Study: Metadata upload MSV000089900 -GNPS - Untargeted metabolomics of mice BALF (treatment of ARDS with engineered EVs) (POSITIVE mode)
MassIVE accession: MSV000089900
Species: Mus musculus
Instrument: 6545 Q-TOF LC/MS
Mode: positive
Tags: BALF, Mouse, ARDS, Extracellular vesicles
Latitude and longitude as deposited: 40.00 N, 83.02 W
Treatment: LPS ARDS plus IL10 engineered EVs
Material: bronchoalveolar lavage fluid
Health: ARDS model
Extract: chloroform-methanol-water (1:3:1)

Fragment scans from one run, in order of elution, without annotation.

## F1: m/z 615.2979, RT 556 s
            MZ    rel. int. %
       615.293            100
       613.504              5
       613.431              5
       613.669              4
       610.149              4
       607.772              4
       605.560              4
       612.701              4
       610.573              4
       610.803              4
       607.494              4
       613.393              4
       613.003              4
       610.060              3

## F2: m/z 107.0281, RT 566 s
            MZ    rel. int. %
       107.027            100
       105.009              6
        77.016              6
        90.945              5
        74.930              5
        74.999              4
        89.019              4
        75.028              2
        95.054              2
        95.094              1

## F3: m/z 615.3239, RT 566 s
            MZ    rel. int. %
       597.307            100
       541.251             14
       542.250              5
       598.308              5
       287.832              4
       264.164              4
       227.142              4
        81.071              4
       171.077              3
        81.034              3
       477.276              3
        95.047              3
       215.177              3
       141.050              3

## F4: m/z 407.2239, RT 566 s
            MZ    rel. int. %
       407.223            100
       375.197             46
       376.199             10
       151.076              3
       138.065              3
       291.091              3
       192.971              3
       225.174              3
       316.850              2
       202.886              2
       341.118              2
       371.033              2
       387.707              2
       333.151              2

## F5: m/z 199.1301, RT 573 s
            MZ    rel. int. %
       199.132            100
       122.972             85
        95.010             55
       100.115             48
       181.051             44
       148.959             42
       150.998             34
       102.940             34
       139.086             20
       136.934             17
       150.960             15
       138.966             10
       120.952              6
       168.964              6

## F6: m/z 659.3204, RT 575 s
            MZ    rel. int. %
       659.322            100
        83.050             19
        95.048             14
        79.054             14
       221.116             12
        81.035             12
        95.085             12
        99.078             12
       131.083             11
        81.068             11
        87.045             11
       133.102             11
       141.090             10
        55.055             10

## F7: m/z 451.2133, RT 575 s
            MZ    rel. int. %
       451.211            100
       421.203             39
       449.199             36
       403.192              7
       237.159              5
       225.157              4
       216.097              4
       318.160              4
        98.952              4
       229.099              3
       366.899              3
       197.077              3
       405.854              3
       361.180              3

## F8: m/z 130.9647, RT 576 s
            MZ    rel. int. %
        84.959            100
       130.965             58
        86.970             15
       102.996             12
       102.940              9
        98.979              7
        54.946              6
       100.932              5
       111.026              5
        98.936              2

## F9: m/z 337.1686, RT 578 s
            MZ    rel. int. %
       337.169            100
       315.156             13
        89.058              8
       218.095              7
       293.139              6
       133.087              5
       183.074              4
       233.069              4
       277.090              4
       282.877              3
       227.104              3
       133.100              3
       249.118              2
        73.026              2

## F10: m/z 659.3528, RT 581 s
            MZ    rel. int. %
       641.332            100
       659.361             79
       585.276             18
        81.031              6
       642.329              6
       167.107              4
        95.085              4
       189.043              3
       387.214              3
       595.339              3
       199.093              3
       299.175              3
       305.175              3
       201.128              3

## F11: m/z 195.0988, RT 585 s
            MZ    rel. int. %
        84.959            100
       130.977             32
       130.942             20
       130.962             16
        55.054              8
       177.090              7
       162.950              7
       109.064              6
       177.031              5
        69.068              4
       144.999              3
       142.948              3
        84.997              2

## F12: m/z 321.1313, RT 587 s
            MZ    rel. int. %
       321.129            100
       256.878             15
       187.051             14
       279.122             13
       231.058             12
        83.056              8
       258.830              6
       114.023              6
       233.062              6
       225.129              6
       181.127              5
        53.001              5
       289.136              5
       268.904              4

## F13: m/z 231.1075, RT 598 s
            MZ    rel. int. %
       231.108            100
       141.076             77
       185.099             66
        94.996             44
       129.038             39
        84.959             28
       175.041             27
       180.951             24
       184.928             24
        95.034             23
       164.935             22
       167.078             16
       213.013             16
       156.888             15

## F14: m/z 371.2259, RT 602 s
            MZ    rel. int. %
        89.059            100
       133.084             49
       193.006             12
       177.110              6
       312.108              6
       334.127              6
        53.001              5
       369.201              5
       213.072              5
        87.039              4
        79.051              4
       330.760              4
       117.134              4
       233.066              3

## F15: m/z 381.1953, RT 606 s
            MZ    rel. int. %
       381.194            100
       373.212              4
       362.991              1
       137.055              1
       364.181              1
        89.061              1
       374.359              1

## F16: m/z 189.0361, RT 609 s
            MZ    rel. int. %
       102.942            100
       138.964             97
       128.063             74
       119.003             61
       109.100             55
       152.901             51
       111.025             47
       134.900             37
       152.977             25
       118.920             22
       122.963             16
        91.021             15
        67.055             10
       138.996             10

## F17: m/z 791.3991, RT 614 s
            MZ    rel. int. %
       791.406            100
       789.340             12
       789.615             12
       789.658              9
       789.729              8
       786.785              7
       787.013              7
       788.336              6
       786.933              6
       784.140              6
       781.442              6
       788.959              6
       757.142              6
       787.588              5

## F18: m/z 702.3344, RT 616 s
            MZ    rel. int. %
       702.336            100
       700.183             45
       700.237             33
       700.036             29
       700.658             27
       700.563             26
       700.834             25
       698.481             21
       700.371             21
       700.597             21
       700.081             20
       700.318             19
       700.499             18
       698.160             14

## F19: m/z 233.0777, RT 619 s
            MZ    rel. int. %
       233.077            100
       117.074             81
       116.069             76
       171.069             52
       121.006             44
       168.992             31
       145.015             25
       117.100              7

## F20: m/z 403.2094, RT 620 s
            MZ    rel. int. %
       403.207            100
       395.227             15
       350.183              3
       242.981              2
       380.111              1
       331.259              1
       386.214              1
       385.902              1
       308.185              1
       395.787              1
       394.388              1

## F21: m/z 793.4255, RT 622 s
            MZ    rel. int. %
       793.423            100
       791.812             24
       791.422             23
       791.871             13
       789.855              9
       780.178              9
       790.444              9
       790.577              8
       790.751              8
       791.324              8
       789.439              8
       768.052              8
       783.656              7
       783.363              7

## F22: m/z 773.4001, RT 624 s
            MZ    rel. int. %
       773.400            100
       770.996             10
       771.202             10
       771.512             10
       771.557              9
       771.654              6
       771.705              6
       771.351              6
       770.831              5
       769.678              5
       764.467              5
       768.711              5
       764.996              5
       769.939              5

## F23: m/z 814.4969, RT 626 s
            MZ    rel. int. %
       814.496            100
       812.657             14
       811.621             11
       812.784             11
       812.878              8
       812.165              7
       812.563              6
       812.305              6
       775.980              6
       766.285              6
       810.343              6
       812.067              6
       794.539              6
       809.232              6

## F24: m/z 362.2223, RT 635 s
            MZ    rel. int. %
       362.221            100
       133.083             21
       222.139             10
       277.041              1
       133.138              1
       222.215              1

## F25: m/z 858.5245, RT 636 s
            MZ    rel. int. %
       858.520            100
       856.664              7
       856.236              7
       856.332              7
       857.011              7
       855.695              6
       850.594              6
       854.922              6
       757.766              6
       799.359              6
       855.920              6
       852.494              6
       837.978              6
       856.901              6

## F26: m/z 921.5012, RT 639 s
            MZ    rel. int. %
       921.499            100
       919.042              4
       919.741              4
       891.382              4
       871.172              3
       917.534              3
       918.858              3
       645.824              3
       918.082              3
       901.887              3
       797.397              3
       147.142              3
       919.389              2
       890.639              2

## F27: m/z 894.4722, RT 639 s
            MZ    rel. int. %
       894.471            100
       892.526              7
       892.841              6
       818.961              4
       798.987              4
       874.850              4
       886.815              4
       864.293              4
       890.203              4
       891.156              4
       854.522              3
       892.190              3
       892.750              2
       868.962              2

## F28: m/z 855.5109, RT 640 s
            MZ    rel. int. %
       855.511            100
       853.506             14
       853.346             12
       847.875              9
       853.157              9
       853.967              8
       852.637              8
       853.618              7
       853.862              7
       851.344              7
       853.286              6
       852.999              6
       792.575              6
       849.804              6

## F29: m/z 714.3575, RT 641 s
            MZ    rel. int. %
       714.358            100
       712.712             13
       710.857             12
       710.379             11
       707.536              8
       708.195              8
       712.277              8
       706.725              8
       711.789              7
       712.442              6
       711.731              6
       706.673              6
       708.913              6
       712.241              6

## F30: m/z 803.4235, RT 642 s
            MZ    rel. int. %
       803.420            100
       801.763              9
       800.324              7
       801.918              6
       801.833              5
       801.278              5
       799.192              5
       801.675              4
       800.721              3
       732.561              3
       799.719              3
       801.232              3
       799.025              3
       675.405              3

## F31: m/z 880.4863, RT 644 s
            MZ    rel. int. %
       880.486            100
       878.824             10
       876.561              7
       878.271              6
       878.650              6
       878.951              6
       878.745              6
       876.729              5
       876.984              5
       878.091              5
       877.577              5
       862.649              5
       870.487              5
       875.848              5

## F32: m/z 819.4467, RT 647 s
            MZ    rel. int. %
       819.441            100
       817.763              4
       762.930              4
       814.474              4
       817.579              4
       780.465              4
       817.178              4
       814.420              4
       814.793              4
       643.877              3
       781.289              3
       797.917              3
       801.921              2
       805.994              2

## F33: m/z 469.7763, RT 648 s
            MZ    rel. int. %
       469.777            100
       461.265              5
       461.760              3
       277.105              1
       177.111              1
       232.141              1
       329.163              1
       454.208              1
       134.090              1
       133.088              1

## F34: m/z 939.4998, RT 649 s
            MZ    rel. int. %
       939.496            100
       937.450              7
       937.971              4
       890.296              4
       937.855              4
       877.931              4
       905.110              4
       937.243              4
       937.393              4
       936.294              4
       924.935              4
       850.345              4
       933.377              4
       933.756              4

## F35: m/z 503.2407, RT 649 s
            MZ    rel. int. %
       503.241            100
       480.238             29
       480.739              7
       500.576              4
       439.017              2
       395.229              2
       479.999              2
       439.045              1
       423.406              1
       480.317              1
       480.348              1
       428.229              1
       480.973              1
       483.307              1

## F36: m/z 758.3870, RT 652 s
            MZ    rel. int. %
       758.382            100
       751.998              8
       756.263              8
       752.152              6
       750.012              6
       756.081              6
       698.769              5
       723.961              5
       746.028              5
       753.305              5
       650.950              5
       681.637              5
       652.993              5
       755.011              5

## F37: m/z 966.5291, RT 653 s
            MZ    rel. int. %
       964.222            100
       964.635             83
       964.674             65
       964.852             63
       964.359             38
       963.485             36
       961.821             36
       963.326             36
       945.285             34
       962.810             33
       960.152             32
       719.468             32
       964.130             32
       957.734             32

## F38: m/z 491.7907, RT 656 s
            MZ    rel. int. %
       491.791            100
       483.281              4
       254.146              2
       486.502              2
       262.128              1
       483.794              1
       461.262              1
       188.102              1
       452.849              1
       477.789              1
       177.106              1

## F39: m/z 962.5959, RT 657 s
            MZ    rel. int. %
       962.596            100
       960.662              5
       960.213              4
       960.607              4
       945.976              4
       914.291              3
       958.063              3
       956.347              3
       950.805              3
       959.496              3
       955.540              3
       949.792              3
       790.934              3
       959.569              2

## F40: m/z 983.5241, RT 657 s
            MZ    rel. int. %
       983.521            100
       907.024              4
       980.956              4
       979.288              4
       979.855              4
       965.552              3
       973.819              3
       953.642              3
       969.802              3
       967.783              2
       931.659              2
       971.202              2
       818.180              2
       975.207              2

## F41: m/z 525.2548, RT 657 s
            MZ    rel. int. %
       525.255            100
       502.251             28
       502.754             14
       523.541              3
       515.755              2
       475.919              2
       503.251              1
       507.252              1
       502.978              1
       502.680              1

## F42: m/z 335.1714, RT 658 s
            MZ    rel. int. %
       335.172            100
       303.103              1

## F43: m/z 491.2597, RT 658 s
            MZ    rel. int. %
       491.260            100
       483.280              3
       459.488              2
       133.108              1
       461.371              1
       328.172              1
       455.745              1
       487.579              1
       429.261              1
       447.240              1
       402.766              1

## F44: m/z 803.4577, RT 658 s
            MZ    rel. int. %
       803.457            100
       801.363              7
       801.891              7
       799.778              7
       801.626              5
       801.929              5
       801.715              5
       800.524              4
       800.788              4
       532.631              4
       751.943              3
       798.821              3
       722.865              3
       799.672              3

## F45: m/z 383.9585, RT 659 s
            MZ    rel. int. %
       383.958            100
       377.951              2
       338.990              1
       182.151              1
       260.206              1

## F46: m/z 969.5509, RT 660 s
            MZ    rel. int. %
       969.543            100
       967.647             14
       966.348              8
       965.609              6
       967.490              6
       884.509              6
       928.505              6
       963.934              6
       919.467              6
       967.896              6
       967.754              5
       967.602              5
       827.759              4
       915.332              4

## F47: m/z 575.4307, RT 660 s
            MZ    rel. int. %
       575.431            100
       573.853              8
       573.492              4
       560.493              4
       573.010              4
       572.794              4
       573.244              4
       573.727              4
       572.687              4
       558.723              4
       566.518              4
       572.261              4
       570.582              4
       572.529              4

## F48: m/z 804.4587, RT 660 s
            MZ    rel. int. %
       804.458            100
       801.982             24
       802.824             15
       801.585              7
       799.994              7
       799.379              6
       800.795              6
       802.335              6
       749.923              6
       773.589              6
       801.785              6
       785.722              6
       791.471              6
       799.816              6

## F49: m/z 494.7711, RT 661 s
            MZ    rel. int. %
       494.771            100
       264.153              2
       437.683              1

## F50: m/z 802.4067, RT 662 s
            MZ    rel. int. %
       802.411            100
       800.890             13
       800.826             10
       798.897              9
       800.580              8
       799.293              7
       799.464              6
       797.605              6
       798.660              6
       799.102              6
       797.940              6
       799.051              6
       797.857              5
       799.559              5

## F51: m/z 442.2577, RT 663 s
            MZ    rel. int. %
       442.259            100
       428.261             94
       428.762             32
       221.140              7
       243.151              5
        73.027              3
       205.106              3
       177.112              3
       429.266              3
       431.863              2
       352.201              2
       199.127              2
       117.054              1
       309.181              1

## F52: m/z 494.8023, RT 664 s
            MZ    rel. int. %
       494.802            100
       133.086              7
        89.058              4
       177.111              4
       243.151              4
       221.135              2
       199.122              2
       287.180              2
       397.242              2
        80.052              1
       309.192              1
       450.772              1
       117.090              1
       244.156              1

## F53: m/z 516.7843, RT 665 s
            MZ    rel. int. %
       516.282            100
       516.783             54
       517.284             14
       516.388              3
       516.889              1
       516.427              1
       517.010              1
       516.592              1

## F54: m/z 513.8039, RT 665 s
            MZ    rel. int. %
       513.803            100
       505.282              2
       509.142              2
        67.015              1
        89.059              1
       188.103              1
       254.135              1
       309.188              1
       327.194              1
       505.797              1

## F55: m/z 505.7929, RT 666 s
            MZ    rel. int. %
       505.793            100
       254.140              3
       276.159              3
       133.084              3
        89.059              3
       462.263              2
       501.843              2
       232.128              2
       386.378              1
       131.071              1
       298.175              1

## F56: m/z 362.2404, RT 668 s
            MZ    rel. int. %
       352.237            100
       362.238             77
       353.236             69
       343.234             67
       100.112             33
       343.736             31
       240.149             27
       210.147             23
       334.731             21
       343.302             15
       183.155             12
       360.182             10
       352.738             10
       182.154             10

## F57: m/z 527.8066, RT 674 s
            MZ    rel. int. %
       527.806            100
       177.111              2
       133.086              2
       254.142              1
       188.104              1
       276.151              1
       463.238              1
       483.270              1
        89.059              1

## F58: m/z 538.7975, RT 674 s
            MZ    rel. int. %
       538.296            100
       538.798             50
       538.409              4
       538.757              1
       538.544              1

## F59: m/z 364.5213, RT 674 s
            MZ    rel. int. %
       358.195            100
       358.872             75
       320.180             22
       359.222             18
       258.145             17
       349.168             14
       331.335             13
       344.882             11

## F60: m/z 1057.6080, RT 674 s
            MZ    rel. int. %
      1057.606            100
      1055.802              6
      1055.666              4
      1055.590              4
       947.341              4
      1003.738              4
       886.522              4
      1055.519              4
      1053.475              2
       816.951              2
      1055.935              1
      1003.883              1
       862.627              1
       237.923              1
